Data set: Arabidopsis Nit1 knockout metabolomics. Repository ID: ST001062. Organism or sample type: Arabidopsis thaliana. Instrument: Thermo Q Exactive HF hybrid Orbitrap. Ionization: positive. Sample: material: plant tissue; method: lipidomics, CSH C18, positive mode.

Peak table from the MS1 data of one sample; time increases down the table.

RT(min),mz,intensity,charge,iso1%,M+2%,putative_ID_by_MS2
5.76,784.6616,1.0e7,1,58,16,
5.77,744.5555,3.6e7,1,45,11,
5.77,774.6023,6.2e6,1,51,14,
5.77,766.5372,5.9e6,1,46,12,
5.77,537.5364,7.1e6,1,40,7,
5.78,812.6181,5.7e6,1,50,16,C46H87NO8P+
5.79,186.0584,1.3e7,-,-,-,
5.80,149.0236,2.4e7,-,-,-,C8H5O3+
5.86,608.5260,1.5e8,1,40,9,
5.86,613.4809,6.1e7,1,40,9,
5.86,634.5415,5.2e7,1,45,18,
5.86,639.4968,2.1e7,1,39,10,
5.86,591.4992,6.6e6,1,42,-,
5.90,663.4548,1.1e8,1,46,11,
5.90,680.4815,4.8e7,1,48,11,
5.90,764.5751,1.4e7,1,53,13,
5.90,552.5359,1.3e7,1,38,8,Cer 35:1;O2; C35H69NO3 [M+H]+
5.90,534.5252,4.5e6,1,38,7,Cer 35:1;O2; C35H69NO3 [M+H-H2O]+
5.90,750.5595,3.7e7,1,50,14,
5.90,708.5136,1.5e7,1,47,13,
5.90,685.4367,8.0e6,1,45,11,
5.96,779.5656,4.3e7,1,46,12,
5.96,774.6104,3.8e7,1,47,13,
5.96,149.0236,2.3e7,-,-,-,C8H5O3+
5.96,865.5278,4.8e6,1,62,24,
5.96,313.2741,4.2e6,1,18,-,C19H37O3+
5.99,909.5386,4.9e6,1,73,40,
6.02,550.6295,1.2e7,1,43,9,
6.02,943.6343,1.1e7,1,56,18,
6.02,925.5336,5.4e6,1,62,38,
6.02,938.6791,5.3e6,1,55,16,
6.02,749.6243,4.4e6,1,57,16,
6.03,141.0006,4.2e6,-,-,-,
6.04,149.0236,2.3e7,-,-,-,C8H5O3+
6.07,784.6616,5.9e6,1,60,16,
6.07,788.6178,7.3e7,1,50,14,C44H87NO8P+
6.07,816.6575,1.4e7,1,50,16,
6.12,149.0236,2.9e7,-,-,-,C8H5O3+
6.12,864.6549,2.2e7,1,52,16,
6.12,391.2849,8.0e6,-,-,-,
6.12,814.6335,5.0e6,1,55,-,C46H88NO8P [M+H]+
6.12,838.6394,4.7e6,1,44,-,
6.13,842.6731,5.2e7,1,55,16,
6.13,885.5542,4.5e7,1,62,21,
6.13,680.6201,9.0e6,1,46,12,C42H82NO5+
6.17,893.5442,5.2e8,1,72,40,
6.17,892.5371,4.5e7,-,-,-,
6.17,223.3819,5.5e6,2,38,-,
6.21,768.5785,9.6e6,1,51,15,
6.22,522.5979,1.2e7,1,36,8,
6.23,149.0235,2.1e7,-,-,-,C8H5O3+
6.26,149.0236,2.3e7,-,-,-,C8H5O3+
6.30,885.5539,1.2e7,1,60,19,
6.31,784.6614,4.7e6,1,59,19,
6.33,610.5415,1.2e8,1,41,9,
6.33,313.2740,4.7e6,1,20,-,C19H37O3+
6.33,575.5039,4.3e6,1,43,10,C37H67O4+
6.34,615.4965,5.7e7,1,42,9,
6.34,638.5731,5.9e6,1,42,-,
6.34,867.5435,5.1e6,1,59,24,
6.37,301.1414,4.9e6,1,19,-,
6.39,636.5572,1.7e7,1,43,-,DG 36:3; C39H70O5 [M+NH4]+
6.39,641.5126,1.4e7,1,42,11,C39H70O5 [M+Na]+
6.42,772.5864,6.0e6,1,43,10,
6.42,149.0236,2.8e7,-,-,-,C8H5O3+
6.43,580.5461,7.5e6,1,41,10,
6.45,915.5256,8.0e6,1,73,38,
6.46,565.5675,1.0e7,1,41,8,
6.47,893.5439,1.3e8,1,72,41,
6.48,892.5353,6.6e6,-,-,-,
6.51,149.0235,2.4e7,-,-,-,C8H5O3+
6.53,636.5571,1.1e7,1,42,10,DG 36:3; C39H70O5 [M+NH4]+
6.53,641.5125,5.5e6,1,46,12,
6.54,569.4356,8.4e6,-,-,-,C40H57O2+
6.55,165.1277,4.9e6,1,14,-,C11H17O+
6.58,149.0236,2.9e7,-,-,-,C8H5O3+
6.59,824.6179,5.4e6,1,48,14,PE 42:4; C47H86NO8P [M+H]+
6.61,680.6202,6.3e6,1,48,12,C42H81NO5 [M+H]+
6.61,702.6022,5.1e6,1,48,-,
6.62,545.5091,1.2e7,1,44,10,
6.62,798.6023,5.3e6,1,46,12,PE 40:3; C45H84NO8P [M+H]+
6.67,149.0236,2.8e7,-,-,-,C8H5O3+
6.68,789.6169,1.6e7,1,60,16,
6.69,784.6617,2.8e7,1,57,17,
6.69,749.6244,2.5e7,1,59,17,C53H81O2+
6.71,870.7042,5.3e6,1,54,-,
6.74,548.5046,6.8e7,1,39,9,C35H66NO3+
6.74,475.4152,5.2e6,1,29,5,
6.74,844.6888,3.8e7,1,54,17,C48H93NO10 [M+H]+
6.74,866.6706,1.7e7,1,53,16,C48H93NO10 [M+Na]+
6.74,682.6357,6.2e6,1,44,10,C42H84NO5+
6.77,869.5590,3.2e7,1,61,-,
6.77,907.5957,4.7e6,1,59,20,
6.79,149.0236,2.6e7,-,-,-,C8H5O3+
6.84,553.4412,1.2e7,1,43,7,
6.84,612.5572,1.0e7,1,42,9,DG 34:1; C37H70O5 [M+NH4]+
6.84,617.5126,9.9e6,1,42,8,
6.88,158.0272,1.3e7,1,7,-,
6.88,141.0006,4.3e6,1,8,6,
6.94,869.5592,4.4e6,1,63,-,
6.99,643.5284,8.1e6,1,45,11,
6.99,638.5730,8.0e6,1,44,10,DG 36:2; C39H72O5 [M+NH4]+
7.00,149.0236,2.6e7,-,-,-,C8H5O3+
7.03,826.6337,1.0e7,1,54,15,PE 42:3; C47H88NO8P [M+H]+
7.05,149.0236,3.1e7,-,-,-,C8H5O3+
7.05,800.6180,1.3e7,1,47,14,PE 40:2; C45H86NO8P [M+H]+
7.09,149.0236,2.9e7,-,-,-,C8H5O3+
7.14,593.5991,1.0e7,1,41,9,
7.15,301.1415,8.0e6,1,17,-,
7.22,782.6453,4.3e6,1,64,-,
7.22,682.6351,6.0e6,-,-,-,C42H83NO5 [M+H]+
7.25,826.6336,7.4e6,1,51,16,PE 42:3; C47H88NO8P [M+H]+
7.28,871.5750,1.2e9,1,62,20,
7.28,217.8897,1.2e7,2,19,-,
7.28,217.8965,8.1e6,2,18,-,
7.28,218.1402,7.4e6,-,-,-,
7.28,218.1471,4.7e6,-,-,-,
7.30,893.5560,1.2e7,1,57,21,
7.33,149.0236,2.5e7,-,-,-,C8H5O3+
7.37,149.0236,2.6e7,-,-,-,C8H5O3+
7.38,508.5460,1.2e7,1,39,9,
7.38,894.7017,6.4e6,1,58,17,
7.41,872.7175,2.2e7,1,54,18,
7.43,871.5751,6.5e8,1,60,20,
7.43,832.2419,4.6e7,1,80,66,
7.43,614.5727,3.4e7,1,40,8,DG 34:0; C37H72O5 [M+NH4]+
7.43,854.6886,2.7e7,1,55,17,C53H92NO7+
7.43,579.5354,2.6e7,1,38,7,C37H71O4+
7.43,893.5561,2.1e7,1,66,22,
7.43,619.5280,1.2e7,1,41,7,
7.43,217.8897,7.0e6,2,19,-,
7.43,782.6455,6.9e6,1,54,-,
7.43,217.8965,4.4e6,2,17,-,
7.44,648.6088,1.1e7,1,52,13,
7.52,149.0236,2.9e7,-,-,-,C8H5O3+
7.56,666.6408,4.8e6,1,48,12,
7.60,301.1415,9.2e6,1,19,2,
7.65,149.0236,3.6e7,-,-,-,C8H5O3+
7.68,768.6668,7.5e7,1,58,16,
7.68,828.6494,2.4e7,1,52,16,PE 42:2; C47H90NO8P [M+H]+
7.71,773.6217,7.0e6,1,53,-,
7.73,648.6090,1.7e7,1,49,12,
7.74,149.0236,3.4e7,-,-,-,C8H5O3+
7.84,149.0236,3.3e7,-,-,-,C8H5O3+
7.85,141.0006,4.5e6,-,-,-,
7.86,856.7042,1.9e7,1,59,18,
7.86,861.6595,9.3e6,1,61,17,
7.87,668.6565,5.0e6,1,48,13,
7.94,906.2615,1.1e8,1,89,80,
7.97,149.0236,2.9e7,-,-,-,C8H5O3+
8.00,301.1415,1.0e7,1,19,2,
8.03,536.5775,1.2e7,1,43,9,
8.06,647.5596,3.6e7,1,42,10,
8.07,642.6044,9.1e7,1,42,10,DG 36:0; C39H76O5 [M+NH4]+
8.07,607.5669,5.3e7,1,45,9,C39H75O4+
8.07,814.6724,2.1e7,1,61,18,
8.07,341.3055,8.4e6,1,23,4,C21H41O3+
8.13,149.0236,3.1e7,-,-,-,C8H5O3+
8.18,301.1416,1.0e7,1,16,2,
8.20,694.6724,6.0e6,1,46,12,
8.23,158.0273,1.4e7,-,-,-,
8.23,141.0006,4.2e6,-,-,-,
8.24,149.0236,4.0e7,1,9,-,C8H5O3+
8.28,832.7042,3.7e7,1,57,16,Sitoindoside I; C51H90O7 [M+NH4]+
8.28,397.3835,1.5e7,1,33,5,
8.28,837.6593,1.2e7,1,59,17,
8.28,856.6806,7.7e6,1,55,16,PE 44:2; C49H94NO8P [M+H]+
8.30,537.4452,9.6e7,1,38,8,
8.30,536.4386,6.1e7,-,-,-,
8.30,581.4363,9.3e6,1,46,10,C41H57O2+
8.30,535.4310,6.5e6,-,-,-,
8.34,716.6719,6.9e7,1,55,15,
8.35,681.6351,6.5e6,1,49,16,
8.37,149.0236,4.0e7,-,-,-,C8H5O3+
8.41,980.2804,1.5e8,1,95,90,
8.46,941.6531,6.2e6,1,67,23,
8.48,864.6339,1.5e7,1,65,21,
8.48,886.6153,4.3e6,1,60,24,
8.51,812.6568,1.1e7,1,52,19,
8.52,149.0236,3.1e7,-,-,-,C8H5O3+
8.52,890.7249,1.7e7,1,63,20,
8.52,895.6801,8.2e6,1,58,20,
8.61,149.0236,4.2e7,-,-,-,C8H5O3+
8.64,149.0236,3.3e7,-,-,-,C8H5O3+
8.68,158.0273,1.3e7,-,-,-,
8.71,149.0236,3.5e7,-,-,-,C8H5O3+
8.71,768.6667,1.0e7,1,57,16,
8.86,1054.2993,1.2e8,1,101,102,
8.92,892.7407,5.3e7,1,63,20,TG 54:8; C57H94O6 [M+NH4]+
8.92,149.0236,3.5e7,-,-,-,C8H5O3+
8.92,897.6957,1.9e7,1,61,21,C57H94O6 [M+Na]+
8.95,141.0006,4.3e6,-,-,-,
8.96,149.0236,3.5e7,-,-,-,C8H5O3+
8.99,149.0236,4.3e7,-,-,-,C8H5O3+
8.99,301.1415,1.6e7,-,-,-,
8.99,413.2669,4.4e6,1,30,4,
9.02,149.0236,3.8e7,-,-,-,C8H5O3+
9.14,784.7346,9.6e6,1,58,19,
9.21,149.0236,3.3e7,-,-,-,C8H5O3+
9.26,1129.3187,1.3e8,1,98,66,
